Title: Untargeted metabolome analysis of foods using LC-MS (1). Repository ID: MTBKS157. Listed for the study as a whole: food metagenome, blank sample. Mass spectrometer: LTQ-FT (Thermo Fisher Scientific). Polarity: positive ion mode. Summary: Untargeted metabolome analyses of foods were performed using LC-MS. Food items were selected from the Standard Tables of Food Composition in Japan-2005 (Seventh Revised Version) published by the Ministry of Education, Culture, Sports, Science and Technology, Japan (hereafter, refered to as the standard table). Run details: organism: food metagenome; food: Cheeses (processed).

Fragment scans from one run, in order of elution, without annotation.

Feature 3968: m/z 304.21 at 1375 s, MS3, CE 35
140.046  6%
157.088  11%
158.081  5%
175.044  51%
226.098  4%
241.098  5%
244.190  2%
245.174  11%
251.339  3%
252.045  7%
268.118  3%
269.024  8%
270.217  5%
286.169  53%
287.239  100%

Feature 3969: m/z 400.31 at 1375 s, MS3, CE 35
226.118  6%
241.137  72%
251.348  3%
252.122  5%
269.149  57%
287.133  100%
382.335  8%
383.284  3%

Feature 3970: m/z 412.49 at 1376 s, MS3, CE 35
156.042  4%
269.014  2%
270.162  10%
333.495  9%
339.511  2%
342.021  2%
343.780  7%
355.951  10%
389.489  13%
394.422  2%
398.281  6%
399.057  7%
403.458  100%
404.347  4%

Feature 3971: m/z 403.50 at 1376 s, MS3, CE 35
226.054  6%
236.151  3%
252.250  9%
253.084  3%
269.315  3%
274.174  4%
315.661  8%
325.040  38%
338.023  6%
338.675  12%
339.381  5%
346.831  100%
372.186  4%
372.839  4%
374.392  17%
380.578  12%
381.819  5%
386.460  5%
389.333  56%
389.984  48%
394.330  71%
394.969  26%

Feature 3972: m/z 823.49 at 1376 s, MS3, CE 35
399.211  4%
417.268  4%
425.394  4%
530.470  4%
536.419  12%
554.406  20%
555.442  17%
573.429  6%
626.470  5%
640.383  6%
665.310  4%
668.499  12%
686.434  100%
754.543  7%
763.449  3%
777.722  3%
778.667  4%
779.590  11%
788.373  4%
795.509  23%
805.484  20%
806.457  20%

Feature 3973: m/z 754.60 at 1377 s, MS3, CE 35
375.425  5%
399.172  8%
410.359  7%
417.228  25%
425.548  27%
444.283  3%
449.836  3%
486.321  3%
536.689  3%
538.336  5%
554.360  100%
554.972  7%
599.250  3%
600.457  2%
617.484  54%
676.836  4%
694.122  8%
719.519  7%

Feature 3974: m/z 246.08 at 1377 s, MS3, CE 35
132.967  70%
210.976  3%
228.024  12%
229.066  100%

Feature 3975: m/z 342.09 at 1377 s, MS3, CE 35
229.068  100%
271.276  2%
296.195  15%
297.143  21%
324.076  49%

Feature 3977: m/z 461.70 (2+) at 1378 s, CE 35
378.021  2%
403.497  9%
412.455  100%
452.281  2%

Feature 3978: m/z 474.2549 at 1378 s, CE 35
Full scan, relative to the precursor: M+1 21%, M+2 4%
201.147  2%
229.058  33%
246.207  100%
262.099  5%
297.280  2%
324.110  30%
342.094  75%
424.793  13%
438.113  8%
439.191  12%
444.934  2%
456.177  83%
457.308  12%

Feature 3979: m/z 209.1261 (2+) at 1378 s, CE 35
86.017  3%
132.036  7%
177.130  6%
185.999  31%
190.939  5%
200.014  100%
286.171  46%

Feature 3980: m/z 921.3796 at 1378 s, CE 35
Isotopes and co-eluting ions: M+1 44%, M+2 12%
554.489  3%
686.529  3%
754.576  4%
766.456  4%
805.529  2%
823.499  100%
903.491  4%

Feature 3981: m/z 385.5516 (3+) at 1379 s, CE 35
227.096  6%
244.119  12%
327.735  9%
336.850  20%
337.493  15%
342.695  5%
370.854  48%
374.183  21%
379.845  7%
432.005  5%
447.480  14%
456.568  100%
457.475  8%
496.090  11%
500.812  8%
505.079  46%
509.552  24%
512.146  4%
513.363  8%
513.996  17%
520.809  5%
569.598  13%

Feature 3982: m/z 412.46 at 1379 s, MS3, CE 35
156.036  4%
269.067  2%
270.207  10%
324.682  2%
333.238  4%
342.174  4%
343.842  9%
347.857  4%
355.862  10%
389.494  14%
394.660  3%
398.271  12%
399.085  3%
403.476  100%
404.344  4%

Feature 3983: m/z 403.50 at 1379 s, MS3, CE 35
269.296  5%
270.229  3%
282.769  6%
316.836  4%
320.480  9%
324.816  12%
329.742  6%
333.042  4%
338.675  24%
346.740  100%
347.822  2%
361.346  5%
380.397  23%
381.475  8%
389.297  60%
389.970  37%
394.432  48%
395.154  16%

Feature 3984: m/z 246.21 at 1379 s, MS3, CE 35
132.995  50%
200.941  2%
228.079  16%
229.080  100%

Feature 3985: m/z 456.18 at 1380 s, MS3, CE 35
132.865  18%
227.915  5%
229.172  10%
246.198  100%
324.188  40%
406.387  4%
410.154  4%
438.242  70%
439.099  27%

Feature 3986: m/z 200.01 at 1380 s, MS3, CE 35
129.141  3%
177.110  100%
177.927  5%
190.994  23%
191.731  5%

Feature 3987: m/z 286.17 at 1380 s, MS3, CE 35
208.184  37%
209.028  6%
226.219  29%
227.183  61%
240.215  2%
244.300  4%
251.189  24%
252.056  4%
258.230  4%
268.239  23%
269.174  100%

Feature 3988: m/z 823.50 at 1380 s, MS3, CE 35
399.271  4%
417.382  4%
425.376  4%
536.374  11%
554.455  25%
555.435  19%
573.395  5%
626.597  4%
640.457  6%
668.452  21%
686.413  100%
694.351  7%
754.517  5%
763.435  11%
778.477  2%
779.708  10%
781.252  3%
788.499  4%
789.538  6%
795.573  19%
805.528  19%
806.548  24%

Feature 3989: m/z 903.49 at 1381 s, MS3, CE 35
668.454  8%
736.629  9%
805.495  100%
859.334  5%
885.243  3%

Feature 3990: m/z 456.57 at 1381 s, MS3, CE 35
235.215  2%
379.355  3%
387.850  14%
388.472  3%
433.854  2%
438.643  7%
447.598  100%
448.403  6%

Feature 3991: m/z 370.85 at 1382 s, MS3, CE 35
114.880  2%
199.350  3%
323.403  6%
327.824  7%
333.044  3%
337.012  100%
337.788  7%
342.095  25%
342.756  26%
346.040  4%
348.775  4%
350.618  5%
362.798  9%
364.638  10%

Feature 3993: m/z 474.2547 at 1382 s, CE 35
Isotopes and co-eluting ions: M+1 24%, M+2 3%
211.041  3%
228.260  7%
229.044  29%
246.095  100%
262.219  4%
295.874  5%
297.163  4%
324.076  26%
342.136  82%
410.200  2%
438.184  7%
439.241  16%
456.165  81%
457.300  16%

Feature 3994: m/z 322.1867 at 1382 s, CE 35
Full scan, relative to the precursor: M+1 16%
139.974  2%
157.098  10%
158.087  6%
175.103  18%
190.090  12%
217.170  2%
262.244  9%
263.201  18%
276.190  2%
287.232  8%
288.113  3%
304.213  21%
305.217  100%
312.823  2%

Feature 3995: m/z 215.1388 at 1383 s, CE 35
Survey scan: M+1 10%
115.892  100%

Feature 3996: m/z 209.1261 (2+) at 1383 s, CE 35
86.067  3%
132.055  7%
177.025  5%
185.985  27%
190.980  5%
200.001  100%
286.169  44%

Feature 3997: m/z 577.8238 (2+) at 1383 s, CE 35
235.221  2%
244.193  6%
504.981  3%
509.548  30%
560.558  5%
569.096  100%
570.107  2%
677.486  3%
774.433  2%
807.655  3%
893.565  7%
894.643  4%
911.575  11%
912.724  4%
920.529  7%
1017.697  3%

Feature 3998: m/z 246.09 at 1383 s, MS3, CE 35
86.051  2%
132.914  50%
211.253  2%
228.075  11%
229.140  100%

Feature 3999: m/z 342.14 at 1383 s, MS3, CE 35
210.786  2%
229.116  100%
278.228  4%
296.215  11%
297.281  28%
324.074  68%
